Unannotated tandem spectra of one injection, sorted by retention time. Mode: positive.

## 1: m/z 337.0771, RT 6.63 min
mz:337.075 int:1000
mz:330.975 int:39
mz:325.874 int:61
mz:311.974 int:26
mz:299.048 int:41
mz:297.081 int:31
mz:286.025 int:39
mz:275.198 int:35
mz:274.913 int:59
mz:270.993 int:44
mz:263.293 int:41
mz:259.970 int:63
mz:247.095 int:39
mz:242.996 int:41
mz:227.129 int:44
mz:215.197 int:54
mz:205.120 int:33
mz:158.052 int:59
mz:155.016 int:46
mz:149.011 int:39
mz:139.096 int:59
mz:121.097 int:35
mz:95.078 int:43
mz:81.063 int:61

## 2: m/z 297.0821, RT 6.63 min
mz:295.183 int:207
mz:295.157 int:230
mz:286.024 int:195
mz:284.041 int:264
mz:283.172 int:345
mz:283.035 int:425
mz:270.913 int:241
mz:268.989 int:218
mz:267.001 int:1000
mz:265.019 int:414
mz:262.995 int:161
mz:253.197 int:230
mz:250.949 int:287
mz:232.969 int:356
mz:226.040 int:253
mz:225.045 int:287
mz:223.027 int:230
mz:220.261 int:287
mz:216.068 int:322
mz:213.126 int:253
mz:205.003 int:207
mz:191.113 int:276
mz:89.056 int:276

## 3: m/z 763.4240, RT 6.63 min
mz:763.422 int:1000
mz:761.248 int:157
mz:759.471 int:70
mz:751.351 int:60
mz:743.297 int:80
mz:711.321 int:65
mz:708.578 int:70
mz:649.286 int:62
mz:589.127 int:60
mz:580.342 int:65
mz:557.740 int:70
mz:541.220 int:97
mz:537.663 int:107
mz:521.176 int:124
mz:511.210 int:65
mz:502.089 int:75
mz:469.197 int:95
mz:417.113 int:55
mz:368.294 int:85
mz:363.209 int:65
mz:359.119 int:55
mz:276.061 int:60
mz:260.004 int:65
mz:229.162 int:99
mz:211.131 int:77
mz:194.997 int:85
mz:177.055 int:55
mz:157.103 int:85

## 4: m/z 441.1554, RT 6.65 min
mz:441.161 int:512
mz:439.255 int:92
mz:439.196 int:130
mz:370.162 int:74
mz:359.096 int:89
mz:355.663 int:77
mz:353.429 int:86
mz:345.090 int:198
mz:344.089 int:1000
mz:343.132 int:77
mz:343.079 int:953
mz:339.822 int:71
mz:338.878 int:89
mz:330.183 int:74
mz:330.089 int:80
mz:329.073 int:163
mz:328.066 int:89
mz:327.073 int:95
mz:318.062 int:74
mz:315.082 int:107
mz:315.043 int:115
mz:304.973 int:77
mz:299.040 int:139
mz:283.067 int:98
mz:240.969 int:101
mz:234.192 int:71
mz:221.141 int:77
mz:133.092 int:115

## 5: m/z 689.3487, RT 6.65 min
mz:689.347 int:1000
mz:687.430 int:51
mz:687.334 int:70
mz:686.988 int:89
mz:677.336 int:61
mz:635.654 int:68
mz:560.056 int:58
mz:550.669 int:51
mz:528.255 int:63
mz:509.262 int:75
mz:476.091 int:56
mz:465.207 int:221
mz:452.705 int:49
mz:449.131 int:61
mz:441.139 int:82
mz:366.848 int:54
mz:354.659 int:51
mz:345.154 int:86
mz:303.163 int:70
mz:296.877 int:70
mz:292.777 int:51
mz:261.180 int:70
mz:247.108 int:61
mz:188.117 int:63
mz:128.076 int:61
mz:120.085 int:49
mz:119.084 int:86
mz:89.055 int:58

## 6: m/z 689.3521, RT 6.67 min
mz:689.348 int:1000
mz:686.169 int:76
mz:671.500 int:80
mz:646.129 int:83
mz:640.020 int:68
mz:628.997 int:72
mz:611.905 int:64
mz:502.965 int:99
mz:466.273 int:87
mz:466.215 int:83
mz:465.207 int:205
mz:421.178 int:106
mz:415.934 int:99
mz:403.190 int:136
mz:400.056 int:87
mz:386.833 int:80
mz:361.814 int:102
mz:354.162 int:99
mz:353.888 int:133
mz:341.175 int:87
mz:323.155 int:91
mz:263.131 int:68
mz:182.916 int:102
mz:173.116 int:76
mz:171.116 int:64
mz:167.082 int:64
mz:145.060 int:87
mz:133.083 int:87

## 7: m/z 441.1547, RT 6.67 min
mz:441.152 int:208
mz:439.257 int:129
mz:439.219 int:87
mz:439.166 int:62
mz:423.328 int:87
mz:395.127 int:108
mz:392.953 int:95
mz:382.179 int:129
mz:380.132 int:87
mz:370.159 int:87
mz:355.016 int:83
mz:353.159 int:91
mz:347.163 int:95
mz:344.091 int:1000
mz:343.076 int:407
mz:328.087 int:62
mz:328.066 int:75
mz:316.093 int:241
mz:315.083 int:137
mz:304.088 int:75
mz:299.099 int:71
mz:299.048 int:87
mz:249.205 int:120
mz:237.062 int:66
mz:220.940 int:71
mz:209.061 int:91
mz:136.942 int:83
mz:133.085 int:91

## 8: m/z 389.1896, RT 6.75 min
mz:389.192 int:1000
mz:387.225 int:140
mz:386.114 int:109
mz:374.102 int:109
mz:371.227 int:122
mz:359.075 int:294
mz:344.980 int:95
mz:342.126 int:95
mz:332.088 int:167
mz:327.943 int:122
mz:320.138 int:154
mz:310.941 int:145
mz:302.932 int:113
mz:302.872 int:95
mz:286.097 int:100
mz:285.101 int:149
mz:285.070 int:104
mz:275.184 int:113
mz:248.133 int:145
mz:245.072 int:109
mz:241.158 int:104
mz:235.046 int:104
mz:227.141 int:100
mz:204.949 int:100
mz:203.087 int:104
mz:177.995 int:100
mz:132.887 int:95
mz:91.056 int:158

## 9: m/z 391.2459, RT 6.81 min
mz:391.251 int:1000
mz:389.124 int:404
mz:374.094 int:53
mz:373.092 int:53
mz:372.229 int:67
mz:367.186 int:88
mz:361.088 int:53
mz:359.079 int:77
mz:350.879 int:46
mz:349.226 int:46
mz:343.845 int:60
mz:331.078 int:154
mz:317.000 int:95
mz:303.205 int:63
mz:286.095 int:88
mz:285.096 int:175
mz:284.185 int:56
mz:276.049 int:105
mz:256.077 int:70
mz:197.903 int:56
mz:133.076 int:95
mz:109.100 int:105

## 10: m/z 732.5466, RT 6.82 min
mz:732.554 int:1000
mz:730.322 int:134
mz:716.523 int:258
mz:714.446 int:115
mz:694.605 int:106
mz:655.952 int:138
mz:647.146 int:111
mz:639.479 int:120
mz:575.353 int:143
mz:573.377 int:166
mz:516.152 int:129
mz:509.022 int:124
mz:450.229 int:161
mz:365.271 int:97
mz:349.269 int:267
mz:342.424 int:120
mz:291.217 int:240
mz:279.125 int:101
mz:276.197 int:120
mz:268.180 int:101
mz:265.162 int:129
mz:264.105 int:101
mz:203.050 int:106
mz:175.131 int:507
mz:133.081 int:198
mz:118.090 int:101
mz:117.090 int:101
mz:99.077 int:106

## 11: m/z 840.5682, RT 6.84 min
mz:840.568 int:1000
mz:824.522 int:92
mz:819.094 int:62
mz:743.161 int:76
mz:701.276 int:78
mz:695.360 int:70
mz:693.294 int:70
mz:658.219 int:65
mz:657.436 int:89
mz:501.818 int:92
mz:441.277 int:84
mz:292.080 int:84
mz:287.148 int:70
mz:277.215 int:78
mz:276.197 int:78
mz:259.206 int:62
mz:244.106 int:67
mz:221.136 int:73
mz:194.007 int:65
mz:190.129 int:76
mz:163.108 int:84
mz:149.095 int:65
mz:134.090 int:78
mz:133.083 int:216
mz:131.066 int:81
mz:122.073 int:97
mz:89.055 int:59
mz:87.040 int:121

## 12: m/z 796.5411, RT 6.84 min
mz:796.536 int:1000
mz:780.355 int:106
mz:779.554 int:162
mz:779.506 int:207
mz:756.128 int:111
mz:735.447 int:131
mz:717.223 int:111
mz:707.382 int:197
mz:637.030 int:111
mz:619.835 int:121
mz:588.360 int:136
mz:549.867 int:126
mz:530.036 int:146
mz:465.245 int:121
mz:457.514 int:141
mz:447.281 int:111
mz:442.119 int:106
mz:419.207 int:121
mz:362.833 int:146
mz:289.139 int:106
mz:269.183 int:182
mz:265.168 int:106
mz:235.121 int:111
mz:221.139 int:136
mz:220.060 int:136
mz:177.111 int:232
mz:165.103 int:222
mz:133.082 int:369

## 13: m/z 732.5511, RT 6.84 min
mz:732.559 int:1000
mz:730.347 int:244
mz:729.426 int:349
mz:716.536 int:314
mz:715.525 int:546
mz:627.373 int:256
mz:621.536 int:372
mz:606.398 int:267
mz:588.206 int:244
mz:574.660 int:302
mz:537.133 int:384
mz:466.490 int:314
mz:449.010 int:395
mz:447.241 int:360
mz:441.186 int:267
mz:407.283 int:314
mz:389.248 int:256
mz:339.191 int:302
mz:285.060 int:256
mz:266.109 int:267
mz:229.122 int:233
mz:199.033 int:256
mz:184.121 int:291
mz:172.899 int:267
mz:142.939 int:267
mz:117.088 int:523
mz:101.093 int:407
mz:83.043 int:302

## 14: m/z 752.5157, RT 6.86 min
mz:752.513 int:1000
mz:750.402 int:105
mz:736.552 int:108
mz:736.466 int:91
mz:735.492 int:136
mz:732.366 int:91
mz:718.986 int:98
mz:691.420 int:91
mz:687.138 int:105
mz:680.229 int:87
mz:677.367 int:84
mz:667.113 int:94
mz:654.700 int:87
mz:652.413 int:91
mz:602.557 int:122
mz:590.382 int:87
mz:587.105 int:101
mz:499.906 int:98
mz:497.346 int:105
mz:489.057 int:105
mz:450.690 int:126
mz:343.118 int:91
mz:323.185 int:91
mz:303.139 int:84
mz:147.077 int:171
mz:140.062 int:101
mz:133.082 int:196
mz:123.116 int:91

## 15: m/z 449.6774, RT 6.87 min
mz:449.675 int:1000
mz:441.164 int:167
mz:433.658 int:86
mz:421.791 int:49
mz:418.156 int:88
mz:412.173 int:59
mz:410.675 int:64
mz:409.157 int:65
mz:403.157 int:92
mz:388.150 int:51
mz:385.158 int:57
mz:379.231 int:53
mz:353.694 int:53
mz:283.183 int:91
mz:282.140 int:57
mz:282.112 int:84
mz:279.118 int:51
mz:263.988 int:51
mz:252.095 int:72
mz:243.044 int:62
mz:228.094 int:53
mz:177.036 int:49
mz:173.091 int:61
mz:168.009 int:51
mz:158.027 int:57
mz:133.082 int:88
mz:130.048 int:599
mz:84.041 int:193

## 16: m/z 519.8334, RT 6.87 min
mz:509.841 int:234
mz:509.340 int:216
mz:481.274 int:184
mz:437.245 int:223
mz:350.175 int:177
mz:327.202 int:230
mz:326.201 int:273
mz:304.195 int:248
mz:298.165 int:248
mz:295.687 int:241
mz:283.177 int:255
mz:265.163 int:284
mz:254.143 int:184
mz:251.074 int:188
mz:232.131 int:241
mz:210.115 int:394
mz:199.127 int:287
mz:188.104 int:450
mz:186.118 int:184
mz:178.112 int:220
mz:177.114 int:418
mz:175.095 int:199
mz:166.086 int:177
mz:147.076 int:177
mz:133.085 int:1000
mz:131.068 int:177
mz:89.055 int:656
mz:87.041 int:177

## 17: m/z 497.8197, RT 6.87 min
mz:489.298 int:316
mz:487.325 int:402
mz:486.831 int:379
mz:481.269 int:236
mz:463.266 int:178
mz:432.139 int:218
mz:370.226 int:270
mz:368.252 int:224
mz:349.187 int:184
mz:348.225 int:425
mz:315.219 int:281
mz:300.216 int:184
mz:293.958 int:230
mz:261.132 int:374
mz:254.143 int:328
mz:243.153 int:276
mz:232.129 int:535
mz:221.135 int:305
mz:210.118 int:299
mz:201.124 int:190
mz:196.038 int:184
mz:178.115 int:270
mz:177.111 int:649
mz:166.090 int:724
mz:155.097 int:184
mz:144.071 int:178
mz:133.085 int:1000
mz:89.056 int:874

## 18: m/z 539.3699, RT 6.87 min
mz:537.332 int:1000
mz:533.336 int:290
mz:531.359 int:232
mz:530.852 int:297
mz:525.290 int:264
mz:522.651 int:130
mz:522.345 int:207
mz:482.265 int:138
mz:481.260 int:203
mz:459.289 int:163
mz:437.236 int:127
mz:349.182 int:235
mz:347.261 int:138
mz:304.195 int:159
mz:300.192 int:120
mz:276.155 int:536
mz:252.166 int:174
mz:243.150 int:196
mz:232.133 int:507
mz:177.110 int:352
mz:175.095 int:170
mz:161.113 int:301
mz:147.077 int:134
mz:133.082 int:478
mz:127.019 int:130
mz:102.062 int:123
mz:89.054 int:500
mz:87.040 int:413

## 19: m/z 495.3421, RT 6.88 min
mz:493.310 int:1000
mz:489.303 int:171
mz:487.321 int:209
mz:486.823 int:192
mz:478.815 int:235
mz:474.058 int:132
mz:437.231 int:150
mz:396.109 int:128
mz:376.116 int:150
mz:371.246 int:201
mz:370.238 int:128
mz:348.230 int:154
mz:345.750 int:197
mz:309.186 int:150
mz:305.162 int:141
mz:265.181 int:128
mz:259.198 int:171
mz:244.152 int:132
mz:243.151 int:154
mz:232.131 int:222
mz:221.135 int:158
mz:175.108 int:137
mz:166.087 int:128
mz:155.075 int:141
mz:144.075 int:154
mz:133.088 int:312
mz:89.055 int:197
mz:87.038 int:209

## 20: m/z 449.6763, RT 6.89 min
mz:449.678 int:1000
mz:441.666 int:102
mz:441.167 int:306
mz:440.673 int:128
mz:412.667 int:79
mz:412.161 int:194
mz:395.168 int:48
mz:388.143 int:59
mz:382.662 int:69
mz:379.962 int:54
mz:302.134 int:51
mz:293.096 int:51
mz:287.126 int:65
mz:283.109 int:44
mz:270.111 int:48
mz:267.150 int:51
mz:267.092 int:54
mz:260.078 int:57
mz:257.124 int:47
mz:244.061 int:43
mz:243.040 int:61
mz:180.036 int:43
mz:177.030 int:157
mz:130.047 int:348
mz:112.012 int:59
mz:84.040 int:342
mz:76.035 int:83
mz:76.016 int:44

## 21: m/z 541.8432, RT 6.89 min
mz:539.859 int:322
mz:539.304 int:226
mz:538.327 int:249
mz:533.836 int:769
mz:533.331 int:299
mz:523.349 int:249
mz:507.496 int:271
mz:481.261 int:378
mz:460.293 int:266
mz:393.200 int:226
mz:370.225 int:288
mz:348.253 int:249
mz:344.225 int:362
mz:338.245 int:220
mz:329.200 int:215
mz:259.202 int:339
mz:255.159 int:220
mz:254.141 int:401
mz:243.152 int:424
mz:232.134 int:729
mz:210.118 int:446
mz:199.136 int:294
mz:188.101 int:424
mz:177.113 int:243
mz:166.088 int:435
mz:133.084 int:949
mz:89.055 int:1000
mz:87.039 int:288

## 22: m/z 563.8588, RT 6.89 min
mz:563.850 int:769
mz:555.342 int:358
mz:553.383 int:289
mz:552.870 int:231
mz:542.335 int:179
mz:525.294 int:353
mz:465.263 int:185
mz:443.246 int:179
mz:415.281 int:191
mz:381.763 int:208
mz:349.177 int:173
mz:328.196 int:185
mz:305.156 int:197
mz:298.135 int:191
mz:267.878 int:173
mz:254.141 int:833
mz:221.138 int:566
mz:210.118 int:202
mz:183.136 int:231
mz:177.112 int:607
mz:175.105 int:185
mz:155.099 int:283
mz:147.078 int:225
mz:146.093 int:185
mz:133.083 int:1000
mz:131.074 int:185
mz:89.055 int:468
mz:87.036 int:225

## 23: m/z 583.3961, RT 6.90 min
mz:583.401 int:230
mz:581.372 int:1000
mz:577.353 int:211
mz:574.864 int:127
mz:569.327 int:101
mz:525.294 int:253
mz:479.272 int:101
mz:430.219 int:97
mz:417.828 int:94
mz:394.221 int:104
mz:393.204 int:120
mz:389.251 int:94
mz:374.081 int:94
mz:373.079 int:94
mz:367.247 int:94
mz:355.115 int:94
mz:327.204 int:127
mz:320.226 int:117
mz:276.152 int:123
mz:254.130 int:101
mz:232.128 int:208
mz:216.914 int:97
mz:211.118 int:104
mz:191.110 int:127
mz:178.117 int:97
mz:177.112 int:302
mz:144.072 int:91
mz:133.087 int:390

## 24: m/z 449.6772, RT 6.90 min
mz:449.675 int:1000
mz:448.043 int:68
mz:447.318 int:73
mz:445.173 int:80
mz:442.676 int:80
mz:441.668 int:113
mz:441.170 int:191
mz:440.659 int:75
mz:434.781 int:70
mz:432.275 int:68
mz:422.661 int:73
mz:412.660 int:65
mz:412.160 int:183
mz:391.240 int:101
mz:390.703 int:75
mz:345.167 int:70
mz:287.128 int:75
mz:275.109 int:131
mz:268.125 int:68
mz:252.098 int:168
mz:177.032 int:118
mz:168.971 int:78
mz:168.103 int:75
mz:140.061 int:73
mz:131.045 int:68
mz:130.046 int:719
mz:102.049 int:83
mz:84.040 int:123

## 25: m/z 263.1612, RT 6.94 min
mz:263.162 int:1000
mz:233.159 int:102
mz:229.049 int:49
mz:205.157 int:143
mz:198.999 int:125
mz:177.080 int:87
mz:130.882 int:91
mz:100.073 int:98

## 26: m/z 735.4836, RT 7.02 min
mz:735.485 int:1000
mz:733.893 int:56
mz:731.545 int:72
mz:717.417 int:45
mz:658.970 int:42
mz:648.431 int:49
mz:646.769 int:49
mz:639.503 int:40
mz:624.650 int:67
mz:587.228 int:53
mz:574.380 int:49
mz:475.310 int:51
mz:460.876 int:42
mz:432.125 int:54
mz:399.180 int:36
mz:392.953 int:40
mz:369.192 int:38
mz:298.872 int:42
mz:293.008 int:45
mz:284.055 int:43
mz:279.085 int:43
mz:231.069 int:38
mz:195.019 int:42
mz:194.136 int:38
mz:149.086 int:47
mz:123.076 int:36
mz:119.083 int:36
mz:117.089 int:36

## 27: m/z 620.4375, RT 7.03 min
mz:620.443 int:1000
mz:617.375 int:118
mz:604.417 int:255
mz:603.421 int:317
mz:578.242 int:75
mz:533.090 int:75
mz:526.495 int:75
mz:492.046 int:68
mz:491.289 int:81
mz:471.727 int:78
mz:456.005 int:81
mz:413.193 int:68
mz:404.064 int:93
mz:393.092 int:65
mz:351.138 int:87
mz:349.247 int:84
mz:321.106 int:78
mz:300.897 int:78
mz:297.109 int:65
mz:287.148 int:81
mz:281.172 int:102
mz:277.209 int:202
mz:234.195 int:124
mz:220.968 int:68
mz:133.067 int:99
mz:124.105 int:99
mz:99.081 int:137
mz:89.057 int:78

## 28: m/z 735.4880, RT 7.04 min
mz:735.486 int:1000
mz:733.482 int:76
mz:732.528 int:87
mz:715.321 int:66
mz:714.435 int:62
mz:695.303 int:76
mz:680.096 int:76
mz:677.492 int:80
mz:665.710 int:62
mz:641.448 int:76
mz:639.266 int:73
mz:637.141 int:83
mz:635.996 int:62
mz:611.184 int:66
mz:605.168 int:76
mz:594.104 int:76
mz:541.255 int:80
mz:478.229 int:76
mz:426.167 int:76
mz:393.249 int:83
mz:377.237 int:80
mz:362.157 int:73
mz:349.239 int:73
mz:303.132 int:69
mz:217.167 int:90
mz:166.091 int:76
mz:139.066 int:90
mz:129.069 int:87

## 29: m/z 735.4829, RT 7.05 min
mz:735.484 int:1000
mz:732.519 int:76
mz:589.382 int:31
mz:565.232 int:29
mz:554.752 int:40
mz:543.094 int:32
mz:476.315 int:29
mz:465.002 int:28
mz:446.208 int:32
mz:421.157 int:32
mz:419.271 int:29
mz:417.149 int:29
mz:404.157 int:31
mz:398.090 int:28
mz:339.134 int:31
mz:321.290 int:27
mz:299.210 int:33
mz:281.177 int:28
mz:279.172 int:38
mz:275.776 int:37
mz:233.194 int:35
mz:231.179 int:33
mz:198.116 int:42
mz:157.100 int:44
mz:133.082 int:54
mz:124.992 int:42
mz:107.085 int:32
mz:85.021 int:32

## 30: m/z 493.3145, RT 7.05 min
mz:493.311 int:1000
mz:491.246 int:56
mz:478.324 int:100
mz:474.337 int:53
mz:473.299 int:107
mz:465.703 int:94
mz:428.838 int:47
mz:426.933 int:53
mz:423.052 int:94
mz:396.695 int:81
mz:370.395 int:81
mz:361.104 int:56
mz:349.167 int:53
mz:336.072 int:66
mz:333.174 int:72
mz:330.167 int:50
mz:324.058 int:91
mz:311.159 int:50
mz:281.151 int:60
mz:269.019 int:50
mz:253.052 int:63
mz:252.171 int:144
mz:228.006 int:50
mz:216.877 int:69
mz:135.115 int:78

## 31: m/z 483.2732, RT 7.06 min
mz:481.344 int:51
mz:481.264 int:120
mz:481.236 int:94
mz:480.105 int:51
mz:478.236 int:61
mz:475.174 int:43
mz:465.838 int:47
mz:451.168 int:61
mz:445.298 int:47
mz:445.204 int:61
mz:422.009 int:51
mz:416.151 int:45
mz:353.964 int:43
mz:349.936 int:45
mz:345.098 int:51
mz:332.089 int:55
mz:325.132 int:41
mz:312.266 int:245
mz:311.258 int:1000
mz:308.102 int:61
mz:307.384 int:51
mz:300.843 int:45
mz:285.113 int:71
mz:233.060 int:51
mz:232.107 int:41
mz:225.996 int:53
mz:165.042 int:53
mz:87.041 int:53

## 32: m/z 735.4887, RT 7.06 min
mz:735.484 int:1000
mz:733.451 int:41
mz:732.437 int:47
mz:726.376 int:42
mz:691.419 int:42
mz:685.080 int:44
mz:641.087 int:46
mz:622.813 int:42
mz:573.375 int:37
mz:569.737 int:42
mz:557.354 int:51
mz:544.759 int:54
mz:504.345 int:42
mz:429.142 int:37
mz:425.117 int:39
mz:368.932 int:37
mz:320.226 int:41
mz:308.865 int:39
mz:285.077 int:37
mz:281.116 int:46
mz:271.133 int:52
mz:267.175 int:41
mz:227.159 int:46
mz:173.051 int:49
mz:159.110 int:42
mz:154.939 int:41
mz:91.036 int:78
mz:81.047 int:42

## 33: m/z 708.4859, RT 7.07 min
mz:708.480 int:1000
mz:692.459 int:135
mz:691.472 int:112
mz:652.991 int:107
mz:637.667 int:135
mz:630.849 int:107
mz:619.347 int:224
mz:570.779 int:98
mz:547.386 int:103
mz:544.361 int:98
mz:471.316 int:103
mz:441.303 int:103
mz:435.217 int:126
mz:371.230 int:117
mz:350.158 int:122
mz:279.167 int:140
mz:277.215 int:154
mz:231.168 int:122
mz:211.134 int:117
mz:200.094 int:117
mz:194.934 int:103
mz:189.005 int:112
mz:180.977 int:168
mz:177.119 int:122
mz:170.079 int:131
mz:133.094 int:117
mz:117.087 int:107
mz:89.056 int:201

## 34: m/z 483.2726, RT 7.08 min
mz:477.235 int:81
mz:463.093 int:73
mz:437.154 int:73
mz:422.038 int:142
mz:418.785 int:106
mz:418.170 int:81
mz:409.171 int:171
mz:386.784 int:106
mz:338.975 int:85
mz:329.061 int:146
mz:324.401 int:85
mz:323.248 int:81
mz:313.271 int:215
mz:312.259 int:179
mz:311.257 int:1000
mz:290.993 int:138
mz:288.914 int:106
mz:250.978 int:122
mz:249.129 int:94
mz:226.073 int:69
mz:199.137 int:142
mz:196.085 int:94
mz:177.128 int:69
mz:159.137 int:73
mz:149.006 int:77
mz:119.080 int:94
mz:87.074 int:106
mz:83.079 int:134

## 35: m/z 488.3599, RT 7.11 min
mz:488.361 int:440
mz:486.267 int:145
mz:485.374 int:84
mz:472.049 int:84
mz:471.325 int:1000
mz:471.002 int:84
mz:470.071 int:97
mz:426.144 int:97
mz:418.072 int:88
mz:414.853 int:137
mz:385.133 int:84
mz:371.229 int:110
mz:359.197 int:145
mz:357.940 int:84
mz:357.828 int:84
mz:324.962 int:132
mz:308.107 int:101
mz:299.045 int:101
mz:288.917 int:101
mz:277.218 int:189
mz:232.963 int:79
mz:189.042 int:101
mz:163.111 int:106
mz:150.123 int:84
mz:133.097 int:106
mz:133.079 int:84
mz:122.063 int:84
mz:89.054 int:176

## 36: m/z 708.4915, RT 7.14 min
mz:708.493 int:1000
mz:706.406 int:85
mz:704.939 int:96
mz:693.498 int:115
mz:692.515 int:100
mz:691.523 int:81
mz:691.479 int:154
mz:652.283 int:77
mz:644.666 int:96
mz:548.883 int:85
mz:539.853 int:77
mz:518.243 int:100
mz:506.796 int:81
mz:504.947 int:135
mz:503.301 int:123
mz:402.860 int:138
mz:362.677 int:88
mz:324.071 int:85
mz:321.143 int:115
mz:315.222 int:77
mz:302.045 int:77
mz:221.138 int:92
mz:147.092 int:115
mz:128.879 int:115
mz:110.099 int:81
mz:89.055 int:273
mz:87.040 int:81
mz:83.016 int:96

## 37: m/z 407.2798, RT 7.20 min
mz:407.275 int:1000
mz:405.262 int:308
mz:405.216 int:45
mz:405.160 int:85
mz:405.128 int:77
mz:360.990 int:101
mz:360.897 int:85
mz:360.684 int:130
mz:360.185 int:77
mz:344.992 int:73
mz:334.972 int:65
mz:302.947 int:93
mz:299.072 int:53
mz:292.888 int:125
mz:286.160 int:125
mz:277.071 int:130
mz:266.172 int:89
mz:249.127 int:69
mz:240.139 int:81
mz:226.913 int:81
mz:220.906 int:125
mz:215.080 int:117

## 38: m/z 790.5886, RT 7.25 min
mz:790.584 int:1000
mz:787.728 int:130
mz:756.565 int:163
mz:737.495 int:136
mz:705.331 int:136
mz:627.461 int:125
mz:595.190 int:141
mz:517.906 int:125
mz:517.777 int:141
mz:485.365 int:136
mz:441.137 int:147
mz:369.068 int:147
mz:282.178 int:125
mz:279.155 int:120
mz:273.184 int:120
mz:255.156 int:141
mz:246.919 int:120
mz:231.143 int:158
mz:229.141 int:125
mz:186.901 int:152
mz:176.126 int:120
mz:164.912 int:152
mz:149.126 int:147
mz:128.948 int:130
mz:120.088 int:152
mz:117.088 int:293
mz:111.067 int:136
mz:87.043 int:163

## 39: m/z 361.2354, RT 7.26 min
mz:361.238 int:1000
mz:359.216 int:74
mz:359.118 int:74
mz:354.746 int:114
mz:343.238 int:89
mz:332.895 int:59
mz:317.056 int:48
mz:310.892 int:81
mz:292.890 int:85
mz:286.923 int:78
mz:239.036 int:96
mz:193.118 int:100
mz:191.101 int:251
mz:178.936 int:114
mz:177.129 int:44
mz:172.943 int:41
mz:171.081 int:74
mz:149.007 int:96
mz:147.045 int:48
mz:121.056 int:48

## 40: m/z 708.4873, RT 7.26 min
mz:708.495 int:1000
mz:653.295 int:145
mz:621.959 int:126
mz:615.293 int:93
mz:586.065 int:93
mz:578.500 int:98
mz:559.234 int:192
mz:456.771 int:103
mz:423.030 int:103
mz:416.224 int:107
mz:413.185 int:103
mz:411.160 int:122
mz:409.243 int:122
mz:375.946 int:112
mz:307.959 int:131
mz:287.205 int:103
mz:277.211 int:159
mz:233.192 int:238
mz:207.142 int:117
mz:201.120 int:93
mz:198.091 int:182
mz:185.079 int:98
mz:133.085 int:126
mz:133.046 int:89
mz:125.092 int:117
mz:123.073 int:98
mz:90.060 int:126
mz:89.058 int:107

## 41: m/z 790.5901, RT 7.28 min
mz:790.602 int:1000
mz:788.463 int:208
mz:774.584 int:387
mz:747.075 int:292
mz:714.163 int:198
mz:704.996 int:208
mz:663.332 int:368
mz:609.402 int:236
mz:589.260 int:198
mz:585.074 int:283
mz:575.423 int:255
mz:555.373 int:217
mz:496.009 int:208
mz:465.351 int:255
mz:457.232 int:245
mz:407.294 int:311
mz:363.186 int:226
mz:292.225 int:283
mz:279.152 int:255
mz:208.143 int:274
mz:207.139 int:189
mz:201.146 int:208
mz:175.131 int:358
mz:175.108 int:217
mz:118.090 int:311
mz:117.086 int:330
mz:82.939 int:217
mz:81.064 int:189

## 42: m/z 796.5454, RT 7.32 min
mz:796.550 int:1000
mz:794.457 int:70
mz:792.519 int:48
mz:780.531 int:48
mz:779.505 int:48
mz:774.423 int:48
mz:762.392 int:46
mz:729.044 int:58
mz:636.698 int:53
mz:593.066 int:48
mz:588.615 int:96
mz:565.264 int:58
mz:524.307 int:79
mz:466.214 int:82
mz:441.271 int:53
mz:397.909 int:53
mz:392.874 int:65
mz:387.174 int:65
mz:339.003 int:53
mz:279.173 int:72
mz:277.215 int:108
mz:233.184 int:58
mz:203.032 int:58
mz:198.939 int:48
mz:164.971 int:46
mz:135.112 int:87
mz:133.083 int:113
mz:87.037 int:62

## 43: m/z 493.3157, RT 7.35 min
mz:493.319 int:1000
mz:491.309 int:39
mz:486.825 int:45
mz:483.282 int:39
mz:482.731 int:41
mz:478.828 int:65
mz:477.276 int:41
mz:473.874 int:46
mz:439.256 int:52
mz:428.124 int:48
mz:426.120 int:46
mz:406.115 int:41
mz:377.118 int:39
mz:374.861 int:56
mz:323.003 int:45
mz:317.703 int:56
mz:296.198 int:74
mz:279.158 int:76
mz:234.177 int:72
mz:232.130 int:95
mz:230.002 int:50
mz:228.145 int:61
mz:199.123 int:74
mz:144.037 int:56
mz:133.081 int:37
mz:130.058 int:56
mz:102.064 int:43
mz:90.972 int:46

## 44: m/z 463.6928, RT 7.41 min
mz:463.694 int:1000
mz:460.214 int:121
mz:459.222 int:134
mz:448.174 int:134
mz:446.209 int:306
mz:436.870 int:112
mz:432.176 int:121
mz:426.180 int:172
mz:402.177 int:129
mz:383.158 int:203
mz:336.275 int:134
mz:335.258 int:396
mz:317.916 int:147
mz:310.328 int:211
mz:296.160 int:116
mz:273.104 int:103
mz:252.040 int:121
mz:245.889 int:164
mz:243.113 int:116
mz:238.903 int:129
mz:233.020 int:121
mz:220.936 int:103
mz:184.984 int:129
mz:177.030 int:142
mz:143.040 int:112
mz:130.047 int:638
mz:127.006 int:138
mz:84.041 int:332

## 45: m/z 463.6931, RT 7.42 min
mz:463.691 int:1000
mz:461.240 int:87
mz:460.215 int:131
mz:459.224 int:99
mz:455.685 int:87
mz:455.179 int:252
mz:439.663 int:124
mz:433.688 int:71
mz:431.187 int:73
mz:426.689 int:92
mz:426.178 int:298
mz:426.141 int:73
mz:416.158 int:87
mz:409.670 int:78
mz:395.165 int:80
mz:383.165 int:142
mz:369.664 int:94
mz:336.254 int:83
mz:335.251 int:216
mz:303.127 int:138
mz:274.108 int:110
mz:252.091 int:117
mz:243.046 int:144
mz:212.134 int:83
mz:177.032 int:266
mz:130.046 int:663
mz:102.061 int:83
mz:84.040 int:392

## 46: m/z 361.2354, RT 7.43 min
mz:361.238 int:1000
mz:359.114 int:52
mz:327.091 int:58
mz:325.855 int:55
mz:319.163 int:49
mz:274.951 int:49
mz:266.011 int:58
mz:238.894 int:69
mz:236.121 int:43
mz:224.940 int:43
mz:215.014 int:43
mz:198.978 int:46
mz:192.112 int:43
mz:105.027 int:63

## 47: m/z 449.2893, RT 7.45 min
mz:449.291 int:1000
mz:447.274 int:80
mz:442.810 int:53
mz:439.242 int:45
mz:437.185 int:31
mz:419.173 int:37
mz:415.811 int:31
mz:415.000 int:62
mz:375.035 int:35
mz:351.050 int:53
mz:337.195 int:35
mz:333.172 int:25
mz:307.160 int:51
mz:285.109 int:37
mz:280.164 int:45
mz:277.016 int:41
mz:261.106 int:25
mz:259.210 int:35
mz:238.189 int:47
mz:221.137 int:47
mz:215.122 int:43
mz:188.102 int:51
mz:168.007 int:51
mz:150.118 int:51
mz:135.115 int:37
mz:127.034 int:45
mz:87.041 int:33

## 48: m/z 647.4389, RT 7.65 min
mz:647.444 int:1000
mz:603.420 int:188
mz:537.324 int:91
mz:535.313 int:128
mz:515.358 int:97
mz:407.446 int:131
mz:385.249 int:91
mz:365.269 int:88
mz:361.241 int:122
mz:327.202 int:128
mz:321.244 int:276
mz:309.196 int:97
mz:278.216 int:282
mz:277.219 int:536
mz:265.164 int:91
mz:233.193 int:527
mz:221.140 int:279
mz:201.004 int:125
mz:177.112 int:655
mz:175.092 int:111
mz:167.099 int:103
mz:165.090 int:242
mz:150.066 int:88
mz:147.079 int:125
mz:133.082 int:507
mz:131.061 int:85
mz:121.061 int:202
mz:89.056 int:481

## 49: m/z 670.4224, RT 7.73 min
mz:670.420 int:1000
mz:668.207 int:19
mz:667.471 int:36
mz:666.477 int:19
mz:598.330 int:20
mz:597.342 int:18
mz:463.262 int:28
mz:435.227 int:26
mz:391.190 int:22
mz:347.175 int:18
mz:329.213 int:25
mz:287.143 int:20
mz:278.214 int:24
mz:262.103 int:18
mz:259.119 int:23
mz:232.094 int:22
mz:215.089 int:19
mz:199.099 int:33
mz:171.062 int:41
mz:133.081 int:25
mz:127.032 int:32

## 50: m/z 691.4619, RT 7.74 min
mz:691.470 int:1000
mz:615.221 int:147
mz:601.017 int:124
mz:579.337 int:381
mz:559.387 int:124
mz:503.385 int:124
mz:402.814 int:138
mz:384.865 int:170
mz:365.208 int:243
mz:347.275 int:119
mz:323.073 int:151
mz:322.240 int:133
mz:321.239 int:271
mz:311.909 int:119
mz:291.199 int:128
mz:277.220 int:119
mz:233.196 int:404
mz:229.074 int:165
mz:221.135 int:239
mz:219.122 int:234
mz:217.171 int:197
mz:209.123 int:206
mz:177.133 int:284
mz:177.112 int:376
mz:147.065 int:151
mz:133.081 int:711
mz:121.063 int:179
mz:87.040 int:124

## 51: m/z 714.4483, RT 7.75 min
mz:714.448 int:1000
mz:711.485 int:76
mz:710.489 int:32
mz:693.461 int:25
mz:655.344 int:18
mz:642.354 int:20
mz:574.990 int:20
mz:523.612 int:19
mz:489.718 int:20
mz:463.252 int:22
mz:419.223 int:17
mz:377.201 int:31
mz:375.194 int:22
mz:361.228 int:22
mz:303.142 int:18
mz:287.145 int:33
mz:277.219 int:44
mz:271.154 int:28
mz:246.110 int:17
mz:232.096 int:18
mz:216.100 int:17
mz:199.092 int:47
mz:192.146 int:19
mz:177.137 int:19
mz:171.082 int:16
mz:171.062 int:20
mz:120.054 int:17
mz:107.078 int:18

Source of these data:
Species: Citrus sinensis
Instrument: maXis 4G
Material: leaf
Extract: ethanol (100%)
Study: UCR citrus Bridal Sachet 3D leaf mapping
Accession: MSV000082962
